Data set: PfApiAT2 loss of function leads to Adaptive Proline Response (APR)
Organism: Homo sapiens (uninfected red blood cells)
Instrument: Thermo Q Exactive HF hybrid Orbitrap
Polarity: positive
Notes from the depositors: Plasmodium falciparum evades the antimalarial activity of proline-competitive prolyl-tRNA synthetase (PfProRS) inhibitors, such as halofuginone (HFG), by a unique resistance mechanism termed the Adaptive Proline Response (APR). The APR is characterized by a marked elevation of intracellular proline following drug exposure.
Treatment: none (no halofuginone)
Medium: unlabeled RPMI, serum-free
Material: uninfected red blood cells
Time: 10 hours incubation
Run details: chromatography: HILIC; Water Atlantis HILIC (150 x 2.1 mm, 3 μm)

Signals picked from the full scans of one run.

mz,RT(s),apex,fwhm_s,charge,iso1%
228.170,701,2.6e5,5,-,-
77.038,701,2.2e5,45,-,-
229.154,702,4.1e5,6,-,-
340.222,702,2.1e5,6,-,-
104.107,702,3.0e5,2,-,-
124.087,703,4.6e5,2,-,-
243.157,704,3.4e5,4,-,-
144.982,704,8.3e5,10,1,6
141.958,704,7.0e5,22,-,-
124.087,704,5.8e5,1,-,-
187.218,704,2.7e5,4,-,-
422.629,704,2.5e5,18,-,-
144.982,706,7.3e5,2,-,-
186.214,706,4.5e5,4,-,-
125.986,707,1.1e6,5,-,-
216.096,707,2.6e5,15,-,-
187.218,707,2.7e5,3,1,10
124.087,709,4.6e5,2,-,-
125.986,709,9.9e5,2,-,-
129.139,709,1.2e6,7,-,-
124.087,709,5.2e5,3,-,-
187.218,710,2.6e5,3,-,-
118.086,710,1.7e6,9,-,-
112.112,710,2.8e5,19,-,-
118.065,710,6.7e5,1,-,-
89.060,711,2.2e5,150,-,-
124.087,712,4.6e5,2,-,-
72.081,712,4.3e5,6,-,-
104.107,713,2.1e5,2,-,-
457.168,713,4.0e5,5,1,25
187.218,713,2.9e5,5,-,-
229.088,713,6.2e5,5,2,23
214.080,713,4.1e5,28,-,-
186.213,713,5.4e5,5,-,-
141.958,714,6.8e5,12,-,-
186.213,715,6.1e5,5,-,-
124.087,715,4.4e5,2,-,-
186.214,715,6.1e5,4,-,-
125.986,715,1.1e6,5,-,-
118.065,715,6.7e5,2,-,-
144.982,717,6.4e5,4,-,-
186.214,717,5.5e5,2,-,-
104.107,717,2.9e5,1,-,-
187.218,718,2.8e5,3,-,-
125.986,718,1.2e6,3,-,-
72.081,718,4.6e5,6,-,-
216.094,719,2.1e5,14,-,-
129.139,720,1.0e6,3,-,-
118.065,720,7.0e5,14,-,-
694.977,720,2.2e5,4,-,-
694.727,720,2.1e5,1,-,-
186.215,721,5.5e5,4,-,-
187.218,721,2.6e5,2,-,-
794.117,722,2.1e5,4,-,-
794.260,722,1.9e5,3,-,-
129.139,723,9.7e5,2,-,-
141.958,723,5.9e5,4,1,7
124.087,724,4.8e5,2,-,-
72.081,725,3.3e5,6,-,-
118.086,725,1.7e6,7,-,-
129.139,725,9.8e5,3,-,-
163.133,726,1.5e6,16,-,-
186.213,726,5.6e5,5,-,-
72.081,726,3.5e5,2,-,-
124.087,727,4.5e5,3,-,-
187.218,727,2.8e5,6,-,-
186.230,727,6.8e5,44,-,-
125.986,727,1.1e6,6,-,-
215.089,727,2.4e5,2,-,-
141.958,728,6.3e5,3,-,-
187.218,728,3.4e5,2,-,-
151.096,728,2.0e5,44,-,-
118.086,729,1.8e6,11,-,-
72.081,729,4.1e5,2,-,-
163.133,730,1.7e6,10,-,-
125.986,730,1.2e6,3,-,-
186.214,730,6.3e5,5,-,-
84.960,730,4.5e5,19,-,-
124.087,730,4.3e5,4,-,-
186.213,731,6.5e5,5,-,-
72.081,731,3.7e5,2,-,-
75.100,731,2.1e5,43,-,-
216.096,731,2.6e5,13,-,-
144.982,732,7.3e5,18,-,-
118.065,732,5.9e5,3,-,-
124.087,733,4.3e5,1,-,-
72.081,733,3.5e5,16,-,-
187.218,733,3.0e5,5,-,-
125.986,733,1.0e6,3,-,-
112.112,733,2.2e5,35,-,-
214.100,734,4.2e5,201,-,-
124.087,734,4.9e5,7,-,-
186.213,736,5.7e5,6,-,-
187.218,736,2.7e5,2,-,-
125.986,736,9.9e5,3,-,-
129.139,736,9.1e5,4,-,-
131.163,737,5.2e5,2,-,-
131.118,738,2.1e5,4,-,-
129.139,739,8.1e5,6,-,-
186.214,739,5.2e5,8,-,-
353.935,739,2.2e5,35,-,-
163.133,740,1.6e6,8,-,-
215.089,740,2.8e5,2,-,-
187.218,740,2.8e5,4,-,-
125.987,741,9.2e5,2,-,-
186.214,741,5.8e5,5,-,-
125.986,741,1.1e6,5,-,-
186.213,742,4.7e5,3,-,-
124.087,743,3.9e5,5,-,-
129.139,744,8.4e5,3,-,-
216.096,744,2.5e5,13,-,-
215.089,745,2.8e5,3,-,-
124.087,746,4.2e5,2,-,-
186.213,746,6.1e5,16,-,-
187.218,746,2.9e5,8,-,-
163.133,747,1.7e6,4,-,-
118.086,747,1.7e6,11,-,-
118.065,748,6.8e5,18,-,-
144.982,748,7.9e5,16,-,-
118.086,749,1.6e6,5,1,7
124.087,749,4.8e5,11,-,-
72.081,750,3.0e5,5,-,-
84.960,751,4.8e5,21,-,-
216.096,751,2.4e5,21,-,-
118.087,752,1.5e6,2,-,-
186.214,752,5.7e5,3,-,-
187.218,753,2.5e5,2,-,-
131.162,754,7.1e5,15,-,-
129.139,754,7.4e5,4,-,-
118.065,754,6.5e5,5,-,-
141.958,755,7.0e5,31,-,-
89.060,756,2.2e5,45,-,-
163.133,756,1.7e6,33,-,-
187.218,756,2.5e5,3,-,-
118.086,757,1.6e6,10,-,-
187.218,758,2.5e5,2,-,-
186.213,758,6.2e5,2,-,-
129.139,759,6.7e5,3,-,-
72.081,759,3.0e5,8,-,-
124.087,760,4.6e5,6,-,-
187.218,760,2.6e5,2,-,-
104.107,760,2.2e5,1,-,-
144.982,761,6.2e5,7,-,-
72.081,764,2.3e5,6,-,-
125.986,765,1.0e6,6,1,5
186.214,765,6.1e5,3,-,-
187.218,765,2.8e5,5,-,-
762.865,765,2.4e5,3,-,-
125.987,766,9.0e5,3,-,-
216.096,766,2.0e5,2,-,-
215.088,766,2.8e5,5,-,-
684.480,766,3.8e5,3,-,-
760.868,766,3.7e5,6,-,-
214.079,767,4.5e5,88,-,-
760.310,767,6.3e5,7,-,-
684.681,767,3.8e5,3,-,-
72.081,767,2.1e5,3,-,-
760.533,767,1.2e6,6,-,-
186.213,767,5.5e5,11,-,-
684.380,767,3.2e5,5,2,69
684.781,767,2.4e5,3,-,-
763.087,767,2.0e5,2,-,-
760.422,767,8.0e5,7,3,69
187.218,767,2.7e5,3,-,-
124.087,768,3.5e5,2,-,-
760.979,769,2.5e5,3,-,-
760.645,769,7.8e5,7,-,-
214.081,769,4.5e5,22,-,-
118.065,769,7.0e5,33,-,-
684.580,769,4.7e5,6,-,-
760.199,769,3.8e5,5,-,-
124.087,769,3.7e5,2,-,-
187.218,769,2.4e5,3,-,-
216.096,769,2.5e5,18,-,-
129.139,772,5.6e5,6,-,-
72.081,772,2.7e5,12,-,-
187.218,772,2.1e5,1,-,-
124.087,772,3.8e5,2,-,-
141.958,773,1.1e6,7,-,-
118.086,773,1.6e6,13,-,-
125.986,773,1.5e6,14,-,-
129.139,773,6.6e5,5,-,-
186.214,773,6.3e5,6,-,-
187.218,773,3.2e5,2,-,-
104.107,775,4.2e5,1,-,-
187.218,776,2.4e5,2,-,-
141.958,778,9.7e5,7,-,-
144.982,778,6.6e5,6,-,-
186.213,778,5.7e5,13,-,-
124.087,778,3.7e5,2,-,-
187.218,778,2.8e5,3,-,-
129.139,779,7.1e5,4,-,-
186.230,779,6.8e5,72,-,-
186.215,779,5.6e5,6,-,-
114.092,779,4.1e5,137,-,-
118.086,779,1.6e6,3,-,-
215.089,780,2.8e5,3,-,-
187.218,780,2.3e5,1,-,-
195.123,781,2.3e5,256,-,-
141.958,782,9.4e5,2,1,4
